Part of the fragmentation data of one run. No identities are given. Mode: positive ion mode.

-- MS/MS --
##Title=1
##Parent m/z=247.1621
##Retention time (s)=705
idx,Product m/z,rel. int. [%]
1,124.0844,100
2,148.0845,21
3,107.0569,11
4,83.0590,8
5,125.0880,5
6,165.1094,3
7,230.1413,2
8,66.0320,2

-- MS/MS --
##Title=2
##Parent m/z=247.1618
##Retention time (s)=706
idx,Product m/z,rel. int. [%]
1,124.0846,100
2,148.0852,18
3,107.0571,13
4,66.0329,7
5,125.0903,5
6,165.1107,4
7,149.0850,4
8,83.0576,3

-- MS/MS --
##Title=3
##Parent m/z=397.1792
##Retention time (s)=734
idx,Product m/z,rel. int. [%]
1,90.9746,100
2,158.9607,34
3,80.9466,29
4,123.0400,16
5,107.9661,12
6,184.8854,11
7,209.0757,11
8,337.1538,10
9,394.2146,7
10,223.0896,7
11,395.2408,7
12,193.0815,7
13,82.9416,7
14,267.1202,6
15,329.1565,6
16,395.1739,6
17,395.2029,6
18,179.0627,6
19,64.9758,6
20,343.2208,6
21,226.9478,5
22,311.1468,5
23,137.0524,5
24,255.1187,5
25,330.1653,5
26,128.9495,5
27,219.0936,5
28,331.1542,5

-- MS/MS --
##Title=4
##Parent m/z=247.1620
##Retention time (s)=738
idx,Product m/z,rel. int. [%]
1,124.0842,100
2,148.0847,14
3,107.0578,10
4,83.0586,9
5,66.0334,5
6,125.0877,4
7,149.0882,3
8,165.1122,2

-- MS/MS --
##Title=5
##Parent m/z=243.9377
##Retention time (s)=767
idx,Product m/z,rel. int. [%]
1,124.0845,100
2,148.0844,24
3,133.9725,11
4,83.0587,8
5,230.8854,6
6,189.1102,4
7,210.8888,4

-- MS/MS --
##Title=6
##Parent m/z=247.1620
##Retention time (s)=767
idx,Product m/z,rel. int. [%]
1,124.0844,100
2,148.0839,16
3,107.0577,13
4,125.0871,10
5,83.0594,8
6,66.0334,5
7,165.1107,4
8,149.0900,2

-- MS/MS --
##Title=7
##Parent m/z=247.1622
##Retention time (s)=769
idx,Product m/z,rel. int. [%]
1,124.0844,100
2,148.0841,16
3,107.0588,15
4,83.0585,10
5,165.1100,7
6,84.0620,3
7,66.0321,3
8,125.0864,2

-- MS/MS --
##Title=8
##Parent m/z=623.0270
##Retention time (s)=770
idx,Product m/z,rel. int. [%]
1,623.0308,100
2,540.0032,87
3,558.0132,30
4,158.9596,20
5,80.9461,19
6,226.9496,18
7,476.0009,15
8,351.9592,13
9,541.0025,11
10,216.9238,10
11,393.9661,10
12,90.9729,10
13,413.9753,9
14,218.9189,8
15,123.0394,8
16,477.9786,8
17,274.9504,7
18,391.9687,7
19,415.9682,7
20,191.0703,7
21,352.8954,7
22,494.0058,7
23,280.8991,6
24,411.9834,6
25,293.1306,6

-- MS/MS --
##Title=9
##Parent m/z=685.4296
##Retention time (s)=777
idx,Product m/z,rel. int. [%]
1,685.4355,100
2,226.9516,21
3,216.9178,12
4,90.9757,7
5,218.9174,6
6,223.0868,6
7,243.9426,6
8,311.1374,5
9,107.9629,5
10,270.9753,5
11,451.1806,4
12,211.0963,4
13,276.8815,4
14,363.2517,4
15,352.8951,4

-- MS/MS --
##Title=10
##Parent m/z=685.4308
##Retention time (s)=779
idx,Product m/z,rel. int. [%]
1,685.4353,100
2,216.9190,11
3,226.9488,5
4,158.9592,4
5,200.9535,3
6,218.9166,3
7,612.2844,2
8,352.8873,2
9,90.9748,2
10,326.0967,2
11,181.0777,2
12,337.1295,2
13,295.1508,2
14,587.7156,2

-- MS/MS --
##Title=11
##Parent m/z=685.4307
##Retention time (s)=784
idx,Product m/z,rel. int. [%]
1,685.4362,100
2,226.9477,10
3,216.9208,8
4,218.9174,4
5,200.9513,3
6,158.9606,2
7,80.9457,2
8,352.8987,1
9,342.8670,1
10,232.8948,1
11,352.7999,1
12,243.9368,1
13,148.9542,1
14,453.2643,1
15,282.8841,1
16,90.9771,1
17,414.8509,1
18,252.8788,1
19,641.3789,1
20,374.1077,1

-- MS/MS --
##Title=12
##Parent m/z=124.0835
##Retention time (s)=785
idx,Product m/z,rel. int. [%]
1,106.0630,100
2,121.0850,70
3,122.0927,61
4,79.0527,55
5,120.0777,46
6,107.0699,45
7,77.0369,37
8,105.0423,17
9,80.0489,15
10,92.0448,11
11,65.0384,10
12,95.0481,9
13,66.0458,8
14,93.0482,7
15,81.0678,5
16,78.0439,4

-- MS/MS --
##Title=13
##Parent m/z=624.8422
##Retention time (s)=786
idx,Product m/z,rel. int. [%]
1,622.0299,100
2,623.0321,16
3,226.9488,16
4,540.0111,11
5,216.9211,9
6,477.9907,6
7,558.0151,5
8,158.9617,4
9,200.9531,3
10,455.9866,3
11,476.0167,2
12,90.9747,2
13,218.9131,2
14,393.9675,2
15,415.9757,2

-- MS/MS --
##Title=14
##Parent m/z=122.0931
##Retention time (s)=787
idx,Product m/z,rel. int. [%]
1,106.0630,100
2,79.0532,59
3,122.0935,49
4,107.0705,46
5,77.0380,40
6,120.0785,39
7,105.0427,18
8,95.0477,17
9,80.0504,14
10,92.0484,10
11,91.0395,9
12,78.0330,6
13,66.0455,5
14,94.0637,5
15,81.0687,4
16,65.0378,4
17,96.0492,3
18,67.0420,3
19,108.0744,3
20,104.0466,2

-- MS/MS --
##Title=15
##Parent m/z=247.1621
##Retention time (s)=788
idx,Product m/z,rel. int. [%]
1,124.0846,100
2,148.0842,18
3,107.0580,11
4,83.0587,8
5,125.0871,8
6,165.1114,4
7,66.0329,4

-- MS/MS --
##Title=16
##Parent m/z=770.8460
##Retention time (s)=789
idx,Product m/z,rel. int. [%]
1,226.9494,100
2,362.9222,47
3,430.9100,24
4,158.9612,19
5,294.9327,13
6,90.9744,12
7,498.8957,8
8,431.9113,8
9,227.9503,6
10,363.9248,5
11,200.9471,4
12,566.8889,4
13,540.8881,3
14,336.9393,3
15,634.8720,3
16,432.8458,3
17,159.0366,3
18,225.9756,3

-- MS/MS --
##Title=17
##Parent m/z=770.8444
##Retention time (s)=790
idx,Product m/z,rel. int. [%]
1,226.9487,100
2,362.9251,30
3,430.9142,23
4,158.9605,10
5,294.9371,9
6,90.9749,7
7,498.9034,6
8,363.9228,5
9,431.9185,4
10,200.9515,3
11,242.9197,2
12,336.9284,2

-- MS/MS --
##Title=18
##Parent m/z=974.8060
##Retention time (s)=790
idx,Product m/z,rel. int. [%]
1,226.9485,100
2,430.9118,100
3,362.9242,74
4,566.8888,45
5,498.8996,28
6,634.8755,26
7,702.8629,23
8,158.9616,18
9,567.8901,10
10,431.9123,8
11,499.9071,8
12,90.9765,7
13,294.9427,7
14,404.9170,6
15,311.0040,5
16,838.8229,5

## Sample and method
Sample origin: Homo sapiens
Instrument: maXis
Material: feces
Clinical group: Crohn's disease
Title: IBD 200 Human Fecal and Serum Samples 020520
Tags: human, fecal, IBD
